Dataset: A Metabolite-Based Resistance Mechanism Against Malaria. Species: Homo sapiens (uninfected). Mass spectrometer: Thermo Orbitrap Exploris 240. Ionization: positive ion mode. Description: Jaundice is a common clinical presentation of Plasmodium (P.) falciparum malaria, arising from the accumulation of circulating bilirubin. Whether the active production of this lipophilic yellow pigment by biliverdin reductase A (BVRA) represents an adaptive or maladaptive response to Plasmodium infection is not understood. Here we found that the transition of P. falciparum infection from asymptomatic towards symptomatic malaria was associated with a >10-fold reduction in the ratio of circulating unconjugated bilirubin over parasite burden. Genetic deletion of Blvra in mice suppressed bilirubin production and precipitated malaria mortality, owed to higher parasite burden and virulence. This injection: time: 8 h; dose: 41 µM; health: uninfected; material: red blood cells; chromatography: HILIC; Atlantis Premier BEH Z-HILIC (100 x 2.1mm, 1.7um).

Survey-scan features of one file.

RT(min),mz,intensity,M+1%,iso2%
16.57,842.9996,3.3e5,-,-
16.57,795.5771,3.2e5,-,-
16.57,894.1714,3.2e5,-,-
16.57,758.5999,3.1e5,-,-
16.57,894.3494,3.0e5,-,-
16.57,795.4202,2.9e5,-,-
16.57,839.7768,2.4e5,-,-
16.57,793.3668,1.5e5,-,-
16.57,887.6460,1.4e5,-,-
16.59,838.9424,5.2e5,-,-
16.59,796.0527,4.8e5,-,-
16.59,844.3852,4.0e5,-,-
16.59,759.6514,3.4e5,-,-
16.59,813.2149,3.1e5,-,-
16.59,887.4078,2.4e5,-,-
16.59,795.5268,2.3e5,-,-
16.59,846.6622,2.2e5,154,-
16.59,186.9806,2.0e5,-,-
16.59,885.5797,1.9e5,-,-
16.59,755.0492,1.9e5,-,-
16.59,840.0531,1.8e5,-,-
16.59,889.1146,1.8e5,-,-
16.59,847.9971,1.4e5,-,-
16.60,802.4185,3.0e5,-,-
16.60,757.7509,2.2e5,-,-
16.60,837.8856,1.7e5,-,-
16.62,890.0575,3.3e5,-,-
16.62,887.8206,2.7e5,-,-
16.62,839.4991,2.6e5,-,-
16.62,886.3503,2.6e5,-,-
16.62,857.6693,2.5e5,-,-
16.62,722.3342,2.3e5,-,-
16.62,847.1072,1.8e5,-,-
16.63,800.5249,3.7e5,-,-
16.63,800.1025,3.4e5,-,-
16.63,758.1998,3.2e5,-,-
16.63,887.2903,3.0e5,-,-
16.63,800.1550,2.5e5,-,-
16.63,889.4068,2.5e5,-,-
16.63,794.1568,2.1e5,-,-
16.63,847.1638,2.0e5,88,-
16.65,796.1053,4.1e5,-,-
16.65,894.8212,3.4e5,-,-
16.65,797.7368,3.0e5,-,-
16.65,839.4427,2.6e5,-,-
16.65,845.6610,2.2e5,-,-
16.65,896.0541,2.1e5,-,-
16.65,805.7406,2.1e5,-,-
16.65,795.4733,2.1e5,-,-
16.65,795.2607,2.1e5,-,-
16.65,805.8441,1.9e5,-,-
16.65,837.1042,1.4e5,-,-
16.66,843.9423,5.7e5,-,-
16.66,800.6835,4.4e5,-,-
16.66,889.4673,3.2e5,-,-
16.66,798.6319,3.1e5,-,-
16.66,840.7772,2.8e5,-,-
16.66,850.1138,2.5e5,-,-
16.66,894.7035,2.0e5,-,-
16.66,756.9493,1.6e5,-,-
16.66,779.3372,1.5e5,-,-
16.68,759.6992,3.8e5,-,-
16.68,839.3859,3.6e5,-,-
16.68,893.5863,3.6e5,-,-
16.68,857.2685,3.5e5,-,-
16.68,796.6834,3.5e5,-,-
16.68,844.7751,3.3e5,115,-
16.68,894.8788,3.3e5,-,-
16.68,845.2198,3.1e5,-,-
16.68,837.7757,2.9e5,75,-
16.68,894.2902,2.5e5,-,-
16.68,758.1509,2.3e5,-,-
16.68,848.0508,2.1e5,-,-
16.69,798.4209,6.6e5,-,-
16.69,797.9999,5.3e5,-,-
16.69,892.3513,4.6e5,-,-
16.69,893.4673,4.2e5,-,-
16.69,840.1088,4.1e5,-,-
16.69,894.5265,3.9e5,-,-
16.69,888.1734,3.6e5,-,-
16.69,839.6660,3.5e5,-,-
16.69,758.5009,3.4e5,-,-
16.69,892.5276,3.2e5,-,-
16.69,805.6852,3.2e5,-,-
16.69,805.5821,2.8e5,-,-
16.69,848.2725,2.6e5,-,-
16.69,846.0505,2.4e5,127,-
16.69,849.0538,2.1e5,-,-
16.69,838.5510,1.9e5,-,-
16.69,760.6001,1.8e5,-,-
16.69,805.8948,1.7e5,-,-
16.71,799.4205,6.5e5,81,-
16.71,798.5795,5.8e5,-,-
16.71,893.2334,5.8e5,-,-
16.71,799.5267,5.8e5,-,-
16.71,155.0300,5.4e5,-,-
16.71,758.3998,5.0e5,-,-
16.71,894.5825,3.9e5,-,-
16.71,794.7883,3.8e5,-,-
16.71,843.0549,3.7e5,-,-
16.71,846.4404,3.5e5,-,-
16.71,844.9417,3.5e5,58,-
16.71,846.3306,3.5e5,-,-
16.71,800.6300,3.0e5,-,-
16.71,758.6999,2.9e5,-,-
16.71,337.9690,2.6e5,-,-
16.71,893.7012,2.6e5,-,-
16.71,888.4095,2.3e5,-,-
16.71,848.6091,1.9e5,172,-
16.71,852.6076,1.6e5,-,-
16.71,802.3141,1.6e5,-,-
16.71,291.9762,1.2e5,-,-
16.72,891.8217,6.2e5,-,-
16.72,759.5511,5.5e5,-,-
16.72,223.9887,4.9e5,-,-
16.72,798.5271,4.6e5,-,-
16.72,842.1103,4.5e5,48,-
16.72,850.2206,4.3e5,-,-
16.72,800.7343,4.3e5,-,-
16.72,758.2500,4.2e5,-,-
16.72,241.9994,3.6e5,-,-
16.72,850.3346,3.4e5,-,-
16.72,846.2728,3.3e5,-,-
16.72,801.3648,2.9e5,-,-
16.72,892.8802,2.9e5,-,-
16.72,800.7877,2.6e5,-,-
16.72,894.7626,2.4e5,-,-
16.72,794.4203,2.3e5,-,-
16.72,805.3669,2.1e5,-,-
16.72,898.7035,1.9e5,-,-
16.72,423.9544,1.9e5,-,-
16.72,146.0296,1.5e5,-,-
16.74,758.4496,5.8e5,-,-
16.74,891.7640,4.6e5,-,-
16.74,272.9415,3.3e5,-,-
16.74,800.4716,3.0e5,-,-
16.74,892.4685,2.8e5,-,-
16.74,795.9462,2.7e5,-,-
16.74,760.3996,2.6e5,-,-
16.74,888.7610,2.5e5,-,-
16.74,94.0449,2.1e5,-,-
16.74,895.9941,2.1e5,-,-
16.74,852.3251,2.0e5,-,-
16.74,839.2208,2.0e5,-,-
16.74,250.9603,1.9e5,-,-
16.74,309.9742,1.8e5,-,-
16.74,851.7209,1.5e5,-,-
16.74,123.0401,1.5e5,-,-
16.74,378.9957,1.4e5,-,-
16.76,128.0191,5.3e5,-,-
16.76,796.5276,4.0e5,-,-
16.76,800.3129,2.9e5,-,-
16.76,887.4083,2.9e5,-,-
16.76,846.4963,2.7e5,-,-
16.76,888.0562,2.5e5,-,-
16.76,839.2743,2.4e5,-,-
16.76,896.3489,2.3e5,-,-
16.76,895.8782,1.7e5,-,-
16.76,892.6453,1.7e5,-,-
16.76,837.3317,1.6e5,-,-
16.77,892.2929,6.1e5,72,-
16.77,891.8806,5.8e5,-,-
16.77,892.4106,4.3e5,-,-
16.77,894.6428,2.8e5,-,-
16.77,893.6441,2.5e5,-,-
16.77,805.1550,2.4e5,-,-
16.77,838.1634,2.3e5,-,-
16.77,800.9978,2.2e5,-,-
16.77,804.5762,2.1e5,-,-
16.77,804.7858,1.8e5,-,-
16.77,896.7009,1.4e5,-,-
16.79,842.2212,5.9e5,-,-
16.79,893.4093,4.9e5,-,-
16.79,845.0525,4.7e5,-,-
16.79,844.8858,4.3e5,46,-
16.79,845.1631,4.2e5,-,-
16.79,759.8008,2.1e5,-,-
16.79,839.4420,2.1e5,-,-
16.79,803.6259,1.9e5,-,-
16.79,798.8422,1.6e5,-,-
16.80,798.4736,6.6e5,-,-
16.80,799.7869,5.1e5,-,-
16.80,844.9966,4.2e5,-,-
16.80,799.0514,4.2e5,-,-
16.80,841.8336,4.1e5,116,-
16.80,228.1954,3.8e5,-,-
16.80,888.5262,2.0e5,-,-
16.82,800.2617,4.5e5,-,-
16.82,758.5508,4.0e5,-,-
16.82,844.1620,3.7e5,-,-
16.82,800.3667,2.9e5,-,-
16.82,801.7862,2.9e5,-,-
16.82,797.6831,2.9e5,-,-
16.82,760.8493,2.7e5,-,-
16.82,850.1665,2.6e5,-,-
16.82,847.8848,2.5e5,-,-
16.82,800.5766,2.5e5,-,-
16.82,758.6507,2.3e5,124,-
16.82,894.1717,2.2e5,-,-
16.82,805.4224,1.8e5,-,-
16.83,893.3504,5.8e5,-,-
16.83,844.0535,4.3e5,-,-
16.83,846.9402,3.0e5,-,-
16.83,756.3997,2.9e5,-,-
16.83,839.1648,2.6e5,-,-
16.83,797.7897,2.4e5,-,-
16.83,723.3830,2.2e5,-,-
16.83,849.4926,2.2e5,-,-
16.83,756.5492,1.8e5,-,-
16.83,754.9983,1.2e5,-,-
16.85,758.2996,6.2e5,-,-
16.85,842.9435,4.8e5,-,-
16.85,799.8385,3.0e5,-,-
16.85,802.3661,2.2e5,-,-
16.85,837.8321,1.7e5,-,-
16.85,794.4698,1.6e5,-,-
16.86,758.3493,5.3e5,-,-
16.86,759.2507,5.0e5,-,-
16.86,844.8295,4.1e5,53,-
16.86,723.2393,3.1e5,-,-
16.86,757.6518,2.9e5,-,-
16.86,857.6688,2.6e5,-,-
16.86,757.9502,2.2e5,-,-
16.86,88.5738,1.7e5,-,-
16.86,225.1264,1.4e5,-,-
16.86,188.1277,1.4e5,-,-
16.88,797.5277,6.6e5,-,-
16.88,759.6012,5.7e5,-,-
16.88,838.7754,4.2e5,61,62
16.88,894.5814,3.1e5,-,-
16.88,794.7359,2.9e5,-,-
16.88,839.4971,2.6e5,-,-
16.88,888.6428,2.6e5,-,-
16.88,848.1068,2.6e5,-,-
16.88,893.5267,2.4e5,-,-
16.88,798.7896,2.3e5,-,-
16.88,800.6290,2.1e5,-,-
16.88,798.9459,2.1e5,-,-
16.88,887.9374,2.0e5,-,-
16.88,837.9984,2.0e5,87,-
16.88,779.7906,1.8e5,-,-
16.88,839.3853,1.7e5,-,-
16.88,759.8486,1.7e5,110,-
16.88,888.9992,1.5e5,-,-
16.88,151.0962,1.1e5,-,-
16.90,721.1918,4.5e5,-,-
16.90,838.1083,4.1e5,78,-
16.90,842.0543,3.5e5,-,-
16.90,891.5285,3.0e5,-,-
16.90,794.9988,2.9e5,-,-
16.90,800.1547,2.7e5,-,-
16.90,885.3519,2.4e5,-,-
16.90,795.4192,2.4e5,-,-
16.90,798.8923,2.2e5,-,-
16.90,840.8311,2.2e5,-,-
16.90,846.1626,2.2e5,69,-
16.90,796.6310,2.2e5,-,-
16.90,802.3155,1.8e5,-,-
16.90,885.5769,1.8e5,-,-
16.90,846.4407,1.6e5,-,-
16.90,795.7867,1.5e5,-,-
16.91,796.4737,4.3e5,-,-
16.91,798.6838,3.0e5,-,-
16.91,755.0490,2.2e5,-,-
16.91,839.2194,2.2e5,-,-
16.91,887.2311,2.1e5,-,-
16.91,885.5220,1.8e5,-,-
16.91,858.3371,1.5e5,-,-
16.93,838.3319,2.1e5,-,-
16.93,849.5492,1.2e5,-,-
16.94,838.2752,2.8e5,-,-
16.94,795.9990,2.5e5,-,-
16.94,756.4999,2.4e5,-,-
16.94,723.4307,2.4e5,-,-
16.94,802.4703,2.3e5,-,-
16.94,755.1488,1.4e5,-,-
16.96,721.2397,5.8e5,-,-
16.96,800.2080,3.2e5,-,-
16.96,838.3856,2.9e5,-,-
16.96,797.8951,2.8e5,-,-
16.96,798.9984,2.4e5,-,-
16.96,802.1551,2.0e5,-,-
16.96,887.5268,2.0e5,-,-
16.96,896.7013,1.9e5,-,-
16.96,849.3871,1.8e5,-,-
16.96,88.5621,1.6e5,-,-
16.97,794.8411,3.4e5,-,-
16.97,805.4761,2.0e5,-,-
16.97,886.2908,1.5e5,-,-
16.97,802.1022,1.3e5,-,-
16.99,893.8767,3.0e5,-,-
16.99,837.2742,2.6e5,-,-
16.99,894.4064,2.5e5,-,-
16.99,795.1038,2.2e5,-,-
16.99,839.7209,1.7e5,-,-
16.99,800.6820,1.4e5,-,-
16.99,886.2318,1.2e5,-,-
17.00,796.1568,6.0e5,-,-
17.00,844.3286,4.1e5,-,-
17.00,723.3345,3.0e5,-,-
17.00,848.2153,2.5e5,-,-
17.00,802.4177,2.2e5,-,-
17.00,758.0509,2.2e5,-,-
17.00,845.1067,2.2e5,-,-
17.02,888.1741,4.4e5,-,-
17.02,796.4208,3.7e5,-,-
17.02,857.5686,3.5e5,-,-
17.02,839.0527,3.3e5,45,-
17.02,887.1723,3.2e5,-,-
17.02,805.6339,2.7e5,-,-
17.02,779.6993,2.7e5,-,-
17.02,858.2246,2.5e5,-,-
17.02,798.6838,2.0e5,-,-
17.02,843.2200,1.7e5,-,-
17.02,758.6996,1.3e5,-,-
17.02,897.9954,1.3e5,-,-
17.02,836.2208,1.2e5,-,-
17.02,93.4574,9.5e4,-,-
17.03,841.7779,6.6e5,-,-
17.03,796.2098,6.0e5,-,-
17.03,721.5251,3.5e5,-,-
17.03,858.1701,2.8e5,-,-
17.03,887.9979,2.7e5,-,-
17.03,759.2005,2.7e5,-,-
17.03,839.7763,2.6e5,-,-
17.03,793.9455,2.4e5,-,-
17.03,813.0566,2.4e5,-,-
17.03,802.5755,2.3e5,-,-
17.03,795.5778,2.2e5,-,-
17.03,839.8321,1.8e5,-,-
17.03,847.2186,1.3e5,-,-
17.03,614.1619,1.0e5,-,-
17.03,795.6829,9.7e4,-,-
17.05,889.7037,5.3e5,-,-
17.05,889.6454,5.2e5,-,-
17.05,799.9965,3.7e5,-,-
17.05,888.0557,3.6e5,-,-
17.05,850.4484,2.9e5,-,-
17.05,721.0481,2.4e5,-,-
17.05,794.1029,2.4e5,-,-
17.05,839.6656,2.3e5,-,-
17.05,793.1040,2.0e5,-,-
17.05,714.7253,1.6e5,-,-
17.05,888.5855,1.3e5,-,-
17.05,848.3274,1.1e5,-,-
17.05,139.1226,1.1e5,-,-
17.05,798.7363,1.0e5,-,-
17.06,850.2253,2.4e5,-,-
17.06,799.6834,2.2e5,-,-
17.06,758.4992,2.2e5,-,-
17.06,813.1621,1.9e5,-,-
17.06,757.7508,1.8e5,-,-
17.06,795.2609,1.7e5,-,-
17.06,801.5753,1.5e5,-,-
17.06,837.7730,1.3e5,-,-
17.06,813.0034,1.3e5,-,-
17.06,801.9436,1.1e5,-,-
17.08,844.2180,4.2e5,90,-
17.08,795.4206,2.6e5,-,-
17.08,892.3499,2.4e5,-,-
17.08,794.5216,2.3e5,62,-
17.08,887.1127,2.2e5,-,-
17.08,896.2895,2.1e5,-,-
17.08,894.3475,1.9e5,-,-
17.08,846.7187,1.9e5,-,-
17.08,845.4956,1.7e5,-,-
17.08,837.8874,1.6e5,-,-
17.08,895.7012,1.6e5,-,-
17.10,757.0008,3.7e5,-,-
17.10,800.3659,3.6e5,-,-
17.10,844.6070,3.1e5,-,-
17.10,799.8910,2.9e5,-,-
17.10,813.1095,2.7e5,-,-
17.10,844.1080,2.3e5,178,-
17.10,723.1918,2.3e5,-,-
17.10,896.4072,2.1e5,-,-
17.10,846.1630,2.0e5,-,-
17.10,765.5037,1.8e5,-,-
17.10,887.2332,1.7e5,-,-
17.10,891.4688,1.4e5,-,-
17.10,755.2004,1.4e5,-,-
17.10,128.0703,1.0e5,-,-
17.11,799.5793,5.0e5,-,-
17.11,838.7200,4.1e5,-,-
17.11,894.2306,3.2e5,-,-
17.11,893.9947,3.0e5,-,-
17.11,887.2899,2.7e5,-,-
17.11,845.3836,1.9e5,-,-
17.11,885.4070,1.6e5,-,-
17.11,846.5513,1.6e5,-,-
17.11,756.9512,1.4e5,-,-
17.11,836.3302,1.3e5,-,-
17.13,494.8109,2.5e5,-,-
17.13,303.8832,2.4e5,-,-
17.13,896.5840,2.3e5,-,-
17.13,794.5776,2.2e5,-,-
17.13,158.9610,1.6e5,-,-
17.13,760.1472,1.6e5,-,-
17.13,893.5846,1.6e5,-,-
17.13,803.2608,1.5e5,-,-
